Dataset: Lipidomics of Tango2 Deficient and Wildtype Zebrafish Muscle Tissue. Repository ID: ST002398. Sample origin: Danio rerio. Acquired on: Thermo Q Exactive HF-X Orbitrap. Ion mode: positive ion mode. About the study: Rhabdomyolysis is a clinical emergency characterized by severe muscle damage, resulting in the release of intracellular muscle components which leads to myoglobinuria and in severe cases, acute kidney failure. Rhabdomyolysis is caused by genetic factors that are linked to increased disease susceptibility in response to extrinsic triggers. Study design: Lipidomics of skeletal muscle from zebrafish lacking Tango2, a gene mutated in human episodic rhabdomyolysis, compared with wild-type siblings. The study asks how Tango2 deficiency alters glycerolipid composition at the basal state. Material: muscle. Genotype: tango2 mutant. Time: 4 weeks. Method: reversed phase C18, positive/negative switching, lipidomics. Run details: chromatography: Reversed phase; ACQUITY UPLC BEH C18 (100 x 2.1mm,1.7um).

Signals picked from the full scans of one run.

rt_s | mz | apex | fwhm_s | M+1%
345 | 456.4052 | 1.0e6 | 14 | 34
346 | 769.5479 | 3.1e6 | 9 | 82
347 | 612.5037 | 1.1e6 | 16 | 30
349 | 665.3970 | 5.3e6 | 10 | 47
349 | 747.5350 | 3.7e6 | 9 | 67
349 | 711.4390 | 1.3e6 | 20 | -
349 | 858.3645 | 1.2e6 | 11 | 64
349 | 727.4337 | 9.9e5 | 10 | 45
350 | 870.5625 | 1.1e6 | 17 | -
352 | 725.5213 | 4.8e6 | 7 | 74
352 | 972.5947 | 1.8e6 | 10 | 57
352 | 1433.0082 | 1.1e6 | 9 | 80
353 | 1013.3666 | 1.4e6 | 10 | 65
353 | 1034.4636 | 1.1e6 | 11 | 61
355 | 992.4378 | 2.0e7 | 9 | 71
355 | 703.5082 | 4.3e6 | 9 | 73
355 | 447.3814 | 2.6e6 | 16 | 30
355 | 1388.9843 | 1.5e6 | 7 | 64
355 | 997.3931 | 1.3e6 | 10 | 70
356 | 447.4198 | 1.5e6 | 26 | 35
357 | 633.3711 | 2.6e6 | 16 | 41
357 | 703.6282 | 2.3e6 | 54 | 36
357 | 1344.9572 | 2.0e6 | 7 | 82
359 | 872.5811 | 5.8e6 | 19 | 56
359 | 681.4949 | 4.5e6 | 7 | 80
359 | 874.5952 | 4.4e6 | 21 | 50
359 | 856.5494 | 1.4e6 | 17 | 56
359 | 284.2948 | 1.3e6 | 34 | -
359 | 884.5808 | 1.3e6 | 19 | 56
359 | 365.2778 | 1.2e6 | 19 | -
359 | 810.5650 | 1.1e6 | 20 | -
360 | 637.3058 | 1.0e7 | 16 | 36
360 | 368.3525 | 2.5e6 | 11 | 28
360 | 311.2945 | 1.8e6 | 11 | -
360 | 836.5812 | 1.8e6 | 19 | 54
360 | 581.2425 | 1.6e6 | 14 | -
362 | 701.6194 | 9.7e6 | 210 | -
362 | 659.4819 | 4.5e6 | 7 | 76
362 | 1300.9309 | 2.4e6 | 10 | 65
362 | 423.3447 | 1.8e6 | 14 | 28
